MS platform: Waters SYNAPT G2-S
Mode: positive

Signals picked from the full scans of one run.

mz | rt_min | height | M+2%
126.959 | 8.62 | 6.0e2 | -
149.023 | 8.70 | 1.8e3 | -
638.384 | 8.70 | 1.4e3 | -
585.338 | 8.70 | 1.3e3 | -
279.190 | 8.70 | 1.0e3 | -
124.964 | 8.76 | 1.2e3 | -
430.385 | 8.76 | 1.1e3 | -
133.086 | 8.76 | 6.4e2 | -
319.222 | 8.89 | 4.5e2 | -
133.063 | 8.97 | 1.5e3 | -
343.128 | 8.97 | 8.4e2 | -
508.380 | 8.97 | 7.3e2 | -
226.157 | 8.97 | 6.4e2 | -
291.227 | 9.03 | 1.6e3 | -
639.402 | 9.03 | 1.6e3 | -
327.098 | 9.03 | 1.3e3 | -
321.237 | 9.03 | 5.5e2 | -
132.055 | 9.03 | 3.0e2 | -
282.277 | 9.09 | 1.7e3 | -
550.427 | 9.09 | 1.5e3 | -
363.247 | 9.09 | 9.3e2 | -
309.201 | 9.17 | 1.3e3 | -
399.210 | 9.17 | 5.2e2 | -
329.189 | 9.17 | 4.4e2 | -
305.242 | 9.23 | 1.0e3 | -
663.459 | 9.23 | 6.1e2 | -
526.425 | 9.23 | 5.9e2 | -
307.221 | 9.23 | 5.4e2 | -
263.236 | 9.23 | 5.3e2 | -
193.131 | 9.23 | 5.0e2 | -
181.072 | 9.23 | 4.2e2 | -
377.323 | 9.23 | 4.2e2 | -
164.928 | 9.23 | 3.3e2 | -
531.382 | 9.31 | 1.4e3 | -
195.121 | 9.31 | 7.6e2 | -
230.141 | 9.31 | 7.1e2 | -
152.070 | 9.31 | 3.2e2 | -
307.186 | 9.31 | 3.2e2 | -
374.301 | 9.31 | 2.4e2 | -
201.110 | 9.31 | 2.3e2 | -
362.300 | 9.37 | 8.0e2 | -
156.042 | 9.37 | 7.6e2 | -
283.262 | 9.37 | 5.7e2 | -
242.845 | 9.37 | 5.0e2 | -
128.953 | 9.37 | 3.7e2 | -
167.079 | 9.37 | 3.6e2 | -
580.419 | 9.37 | 3.4e2 | -
178.097 | 9.37 | 3.4e2 | -
286.309 | 9.37 | 2.9e2 | -
377.261 | 9.37 | 2.9e2 | -
151.085 | 9.37 | 2.5e2 | -
199.095 | 9.37 | 2.1e2 | -
236.167 | 9.45 | 1.1e3 | -
220.111 | 9.45 | 7.7e2 | -
622.463 | 9.45 | 7.6e2 | -
319.258 | 9.45 | 6.5e2 | -
575.412 | 9.45 | 5.4e2 | -
304.298 | 9.45 | 4.7e2 | -
664.510 | 9.45 | 4.1e2 | -
303.102 | 9.45 | 3.4e2 | -
258.819 | 9.45 | 3.4e2 | -
279.155 | 9.45 | 3.0e2 | -
191.116 | 9.45 | 2.2e2 | -
234.983 | 9.45 | 1.9e2 | -
427.242 | 9.50 | 1.2e3 | -
216.836 | 9.50 | 6.1e2 | -
329.226 | 9.50 | 5.6e2 | -
230.144 | 9.50 | 4.1e2 | -
497.389 | 9.50 | 4.1e2 | -
104.070 | 9.50 | 3.7e2 | -
360.241 | 9.56 | 1.0e3 | -
331.207 | 9.56 | 7.8e2 | -
241.177 | 9.56 | 7.7e2 | -
185.114 | 9.56 | 7.3e2 | -
139.122 | 9.56 | 4.6e2 | -
236.997 | 9.56 | 3.4e2 | -
488.867 | 9.56 | 3.4e2 | -
257.098 | 9.56 | 2.9e2 | -
338.338 | 9.56 | 2.6e2 | -
320.861 | 9.64 | 6.0e2 | -
136.021 | 9.64 | 5.7e2 | -
336.835 | 9.64 | 4.6e2 | -
369.258 | 9.64 | 4.4e2 | -
398.239 | 9.64 | 4.1e2 | -
185.888 | 9.64 | 4.1e2 | -
456.835 | 9.64 | 3.1e2 | -
540.795 | 9.64 | 2.7e2 | -
291.156 | 9.64 | 2.6e2 | -
158.153 | 9.64 | 2.4e2 | -
200.862 | 9.70 | 1.3e3 | -
224.028 | 9.70 | 9.0e2 | -
268.848 | 9.70 | 8.6e2 | -
230.137 | 9.70 | 8.3e2 | -
405.170 | 9.70 | 6.8e2 | -
427.299 | 9.70 | 6.4e2 | -
227.125 | 9.70 | 4.6e2 | -
595.339 | 9.70 | 4.5e2 | -
190.107 | 9.70 | 4.1e2 | -
124.075 | 9.70 | 3.7e2 | -
428.369 | 9.70 | 3.7e2 | -
160.095 | 9.70 | 3.5e2 | -
246.205 | 9.70 | 3.3e2 | -
421.143 | 9.70 | 3.1e2 | -
172.151 | 9.70 | 2.9e2 | -
218.128 | 9.70 | 2.7e2 | -
844.775 | 9.70 | 2.6e2 | -
725.548 | 9.70 | 2.2e2 | -
187.125 | 9.78 | 1.5e3 | -
257.134 | 9.78 | 1.3e3 | -
230.246 | 9.78 | 1.2e3 | -
213.145 | 9.78 | 9.8e2 | -
233.076 | 9.78 | 9.4e2 | -
383.274 | 9.78 | 8.8e2 | -
441.294 | 9.78 | 8.0e2 | -
393.293 | 9.78 | 7.4e2 | -
239.087 | 9.78 | 7.0e2 | -
609.356 | 9.78 | 6.7e2 | -
353.263 | 9.78 | 6.5e2 | -
481.310 | 9.78 | 6.0e2 | -
182.057 | 9.78 | 5.7e2 | -
373.215 | 9.78 | 5.7e2 | -
190.096 | 9.78 | 5.6e2 | -
255.121 | 9.78 | 4.7e2 | -
152.021 | 9.78 | 4.3e2 | -
265.140 | 9.78 | 4.2e2 | -
114.091 | 9.78 | 4.1e2 | -
287.144 | 9.78 | 4.0e2 | -
708.800 | 9.78 | 4.0e2 | -
194.129 | 9.78 | 3.9e2 | -
203.128 | 9.78 | 3.7e2 | -
157.083 | 9.78 | 3.7e2 | -
164.082 | 9.78 | 3.5e2 | -
624.840 | 9.78 | 3.5e2 | -
656.789 | 9.78 | 3.0e2 | -
376.214 | 9.78 | 2.9e2 | -
761.561 | 9.78 | 2.7e2 | -
126.066 | 9.78 | 2.2e2 | -
132.986 | 9.78 | 2.2e2 | -
261.108 | 9.84 | 1.5e3 | -
166.083 | 9.84 | 1.4e3 | -
361.144 | 9.84 | 1.2e3 | -
135.002 | 9.84 | 9.3e2 | -
236.166 | 9.84 | 8.8e2 | -
207.109 | 9.84 | 7.8e2 | -
326.375 | 9.84 | 7.2e2 | -
252.874 | 9.84 | 6.8e2 | -
164.118 | 9.84 | 5.9e2 | -
350.252 | 9.84 | 5.0e2 | -
136.048 | 9.84 | 4.8e2 | -
175.096 | 9.84 | 4.8e2 | -
167.090 | 9.84 | 4.1e2 | -
137.070 | 9.84 | 4.0e2 | -
221.074 | 9.84 | 3.9e2 | -
489.190 | 9.84 | 3.9e2 | -
318.121 | 9.84 | 3.6e2 | -
262.178 | 9.84 | 3.5e2 | -
120.080 | 9.84 | 3.5e2 | -
308.205 | 9.84 | 3.3e2 | -
375.248 | 9.84 | 3.3e2 | -
162.111 | 9.84 | 3.3e2 | -
452.828 | 9.84 | 3.2e2 | -
136.075 | 9.84 | 2.5e2 | -
605.388 | 9.84 | 2.4e2 | -
343.132 | 9.84 | 2.4e2 | -
221.138 | 9.84 | 1.9e2 | -
243.119 | 9.92 | 1.1e3 | -
218.107 | 9.92 | 8.0e2 | -
501.371 | 9.92 | 7.8e2 | -
178.122 | 9.92 | 5.0e2 | -
191.128 | 9.92 | 4.3e2 | -
326.883 | 9.92 | 3.8e2 | -
180.102 | 9.92 | 3.0e2 | -
301.073 | 9.97 | 1.4e3 | -
274.169 | 9.97 | 5.5e2 | -
250.176 | 9.97 | 4.8e2 | -
770.844 | 9.97 | 4.8e2 | -
154.097 | 9.97 | 4.7e2 | -
277.102 | 9.97 | 4.1e2 | -
305.152 | 9.97 | 3.7e2 | -
710.804 | 9.97 | 2.5e2 | -
430.243 | 9.97 | 2.4e2 | -
231.097 | 9.97 | 2.3e2 | -
114.066 | 10.03 | 1.1e3 | -
301.160 | 10.03 | 1.0e3 | -
245.098 | 10.03 | 9.8e2 | -
331.209 | 10.03 | 6.0e2 | -
139.085 | 10.03 | 5.7e2 | -
305.155 | 10.03 | 5.2e2 | -
221.162 | 10.03 | 4.4e2 | -
377.206 | 10.03 | 4.0e2 | -
384.842 | 10.03 | 3.3e2 | -
141.102 | 10.03 | 2.8e2 | -
333.330 | 10.03 | 2.4e2 | -
284.292 | 10.11 | 1.8e3 | -
370.868 | 10.11 | 4.3e2 | -
472.809 | 10.11 | 4.2e2 | -
556.855 | 10.11 | 2.8e2 | -
176.107 | 10.11 | 2.7e2 | -
175.122 | 10.11 | 2.5e2 | -
255.155 | 10.11 | 2.3e2 | -
385.231 | 10.17 | 1.4e3 | -
271.150 | 10.17 | 9.3e2 | -
838.829 | 10.17 | 3.8e2 | -
259.150 | 10.17 | 3.2e2 | -
213.141 | 10.17 | 2.9e2 | -
165.138 | 10.17 | 2.2e2 | -
133.084 | 10.17 | 1.8e2 | -
495.334 | 10.25 | 1.5e3 | -
383.311 | 10.25 | 1.3e3 | -
315.176 | 10.25 | 9.1e2 | -
427.336 | 10.25 | 7.6e2 | -
339.283 | 10.25 | 6.9e2 | -
289.123 | 10.25 | 6.7e2 | -
130.064 | 10.25 | 4.7e2 | -
167.079 | 10.25 | 3.7e2 | -
314.340 | 10.25 | 2.6e2 | -
258.277 | 10.30 | 6.2e2 | -
285.201 | 10.30 | 5.2e2 | -
259.113 | 10.30 | 4.6e2 | -
149.107 | 10.30 | 4.4e2 | -
179.128 | 10.30 | 4.4e2 | -
207.122 | 10.30 | 4.0e2 | -
166.120 | 10.30 | 2.7e2 | -
134.096 | 10.30 | 2.7e2 | -
682.798 | 10.30 | 2.1e2 | -
367.148 | 10.38 | 9.3e2 | -
566.883 | 10.38 | 8.6e2 | -
514.870 | 10.38 | 8.1e2 | -
294.938 | 10.38 | 6.1e2 | -
718.826 | 10.38 | 5.0e2 | -
205.143 | 10.38 | 4.2e2 | -
640.815 | 10.38 | 4.2e2 | -
135.091 | 10.38 | 3.2e2 | -
642.817 | 10.38 | 3.0e2 | -
422.877 | 10.38 | 2.8e2 | -
141.065 | 10.38 | 2.7e2 | -
113.071 | 10.38 | 2.6e2 | -
524.357 | 10.44 | 1.7e3 | -
375.211 | 10.44 | 1.2e3 | -
354.281 | 10.44 | 9.1e2 | -
187.095 | 10.44 | 5.1e2 | -
229.104 | 10.44 | 4.5e2 | -
449.194 | 10.44 | 3.3e2 | -
208.132 | 10.44 | 3.1e2 | -
361.233 | 10.44 | 3.1e2 | -
818.763 | 10.44 | 3.0e2 | -
202.134 | 10.44 | 2.8e2 | -
192.137 | 10.44 | 2.7e2 | -
260.896 | 10.50 | 3.3e2 | -
128.953 | 10.50 | 2.7e2 | -
356.282 | 10.50 | 2.4e2 | -
269.133 | 10.50 | 2.3e2 | -
733.535 | 10.50 | 1.9e2 | -
650.844 | 10.58 | 7.6e2 | -
634.870 | 10.58 | 5.9e2 | -
246.204 | 10.58 | 4.9e2 | -
400.214 | 10.58 | 4.3e2 | -
241.176 | 10.58 | 4.1e2 | -
377.117 | 10.58 | 4.0e2 | -
305.154 | 10.58 | 4.0e2 | -
572.829 | 10.58 | 3.7e2 | -
249.047 | 10.58 | 3.4e2 | -
218.919 | 10.58 | 3.2e2 | -
428.369 | 10.58 | 2.6e2 | -
122.071 | 10.58 | 2.5e2 | -
520.818 | 10.58 | 1.8e2 | -
261.129 | 10.63 | 1.5e3 | -
274.163 | 10.63 | 3.2e2 | -
165.047 | 10.63 | 3.0e2 | -
259.093 | 10.63 | 3.0e2 | -
274.871 | 10.63 | 2.9e2 | -
273.128 | 10.63 | 2.7e2 | -
380.897 | 10.63 | 2.5e2 | -
452.827 | 10.63 | 2.3e2 | -
205.132 | 10.63 | 2.2e2 | -
123.091 | 10.71 | 1.6e3 | -
553.375 | 10.71 | 1.5e3 | -
550.897 | 10.71 | 1.3e3 | -
357.144 | 10.71 | 1.1e3 | -
333.092 | 10.71 | 5.9e2 | -
598.830 | 10.71 | 5.3e2 | -
189.051 | 10.71 | 4.3e2 | -
201.109 | 10.71 | 4.1e2 | -
359.202 | 10.71 | 3.0e2 | -
279.192 | 10.71 | 2.6e2 | -
710.797 | 10.71 | 2.5e2 | -
498.894 | 10.77 | 9.9e2 | -
194.128 | 10.77 | 5.4e2 | -
373.119 | 10.77 | 4.5e2 | -
216.130 | 10.77 | 4.0e2 | -
684.193 | 10.77 | 3.3e2 | -
155.154 | 10.77 | 3.3e2 | -
488.869 | 10.77 | 2.9e2 | -
166.134 | 10.77 | 2.6e2 | -
181.113 | 10.77 | 2.6e2 | -
132.101 | 10.77 | 2.5e2 | -
425.133 | 10.77 | 2.4e2 | -
410.847 | 10.77 | 2.4e2 | -
307.185 | 10.77 | 2.4e2 | -
126.086 | 10.85 | 4.1e2 | -
199.094 | 10.85 | 3.5e2 | -
445.165 | 10.85 | 3.5e2 | -
121.076 | 10.85 | 3.3e2 | -
429.316 | 10.85 | 2.7e2 | -
159.091 | 10.85 | 2.6e2 | -
164.092 | 10.85 | 2.5e2 | -
179.091 | 10.85 | 2.3e2 | -
355.281 | 10.91 | 6.5e2 | -
180.112 | 10.91 | 4.6e2 | -
130.158 | 10.91 | 3.1e2 | -
406.948 | 10.91 | 1.9e2 | -
342.859 | 10.91 | 1.8e2 | -
150.102 | 10.96 | 9.3e2 | -
702.858 | 10.96 | 5.9e2 | -
405.172 | 10.96 | 5.8e2 | -
566.876 | 10.96 | 3.9e2 | -
206.127 | 10.96 | 2.8e2 | -
398.239 | 10.96 | 2.4e2 | -
132.080 | 10.96 | 2.3e2 | -
179.063 | 11.04 | 1.4e3 | -
230.141 | 11.04 | 1.2e3 | -
137.107 | 11.04 | 1.0e3 | -
734.805 | 11.04 | 6.5e2 | -
244.922 | 11.04 | 5.9e2 | -
442.294 | 11.04 | 5.0e2 | -
181.093 | 11.04 | 4.5e2 | -
333.149 | 11.04 | 4.1e2 | -
152.081 | 11.04 | 3.5e2 | -
327.248 | 11.04 | 3.3e2 | -
261.144 | 11.04 | 2.3e2 | -
199.179 | 11.10 | 1.5e3 | -
514.865 | 11.10 | 5.3e2 | -
111.066 | 11.10 | 3.1e2 | -
656.787 | 11.10 | 2.8e2 | -
642.816 | 11.10 | 2.1e2 | -
718.833 | 11.18 | 6.8e2 | -
634.863 | 11.18 | 5.1e2 | -
150.127 | 11.18 | 4.7e2 | -
151.086 | 11.18 | 4.6e2 | -
181.106 | 11.18 | 3.3e2 | -
614.807 | 11.18 | 2.9e2 | -
177.102 | 11.18 | 2.6e2 | -
205.107 | 11.18 | 2.3e2 | -
609.439 | 11.23 | 5.8e2 | -
292.071 | 11.23 | 3.7e2 | -
285.288 | 11.23 | 3.3e2 | -
216.123 | 11.23 | 3.0e2 | -
164.117 | 11.31 | 6.3e2 | -
165.101 | 11.31 | 5.1e2 | -
270.976 | 11.31 | 4.8e2 | -
271.186 | 11.37 | 7.8e2 | -
802.791 | 11.37 | 4.8e2 | -
818.773 | 11.37 | 3.2e2 | -
163.085 | 11.37 | 2.5e2 | -
208.143 | 11.37 | 2.4e2 | -
444.240 | 11.37 | 2.3e2 | -
705.126 | 11.43 | 1.4e3 | 59
177.112 | 11.43 | 6.6e2 | -
787.578 | 11.43 | 5.9e2 | -
530.844 | 11.43 | 5.1e2 | -
151.122 | 11.43 | 4.6e2 | -
556.853 | 11.43 | 3.9e2 | -
245.132 | 11.43 | 3.7e2 | -
608.365 | 11.43 | 3.2e2 | -
682.792 | 11.43 | 2.9e2 | -
845.702 | 11.43 | 2.5e2 | -
141.068 | 11.43 | 2.3e2 | -
125.107 | 11.51 | 1.5e3 | -
514.871 | 11.51 | 8.6e2 | -
285.128 | 11.51 | 5.2e2 | -
192.112 | 11.51 | 4.8e2 | -
313.233 | 11.51 | 4.5e2 | -
274.169 | 11.51 | 4.4e2 | -
343.170 | 11.51 | 3.8e2 | -
314.339 | 11.51 | 3.0e2 | -
214.111 | 11.51 | 2.6e2 | -
624.691 | 11.51 | 2.5e2 | -
376.215 | 11.51 | 2.0e2 | -
262.111 | 11.51 | 2.0e2 | -
162.102 | 11.56 | 1.0e3 | -
638.463 | 11.56 | 9.0e2 | -
786.822 | 11.56 | 4.8e2 | -
164.143 | 11.56 | 4.0e2 | -
150.091 | 11.56 | 4.0e2 | -
100.075 | 11.56 | 2.6e2 | -
217.144 | 11.56 | 2.6e2 | -
126.066 | 11.56 | 2.6e2 | -
227.951 | 11.56 | 2.2e2 | -
224.028 | 11.64 | 6.6e2 | -
600.665 | 11.64 | 5.8e2 | -
377.118 | 11.64 | 5.1e2 | -
579.016 | 11.64 | 4.8e2 | -
156.079 | 11.64 | 3.8e2 | -
599.345 | 11.64 | 3.7e2 | -
155.153 | 11.64 | 3.2e2 | -
159.097 | 11.64 | 3.0e2 | -
204.112 | 11.64 | 3.0e2 | -
155.117 | 11.64 | 2.9e2 | -
196.143 | 11.64 | 2.1e2 | -
218.129 | 11.64 | 2.0e2 | -
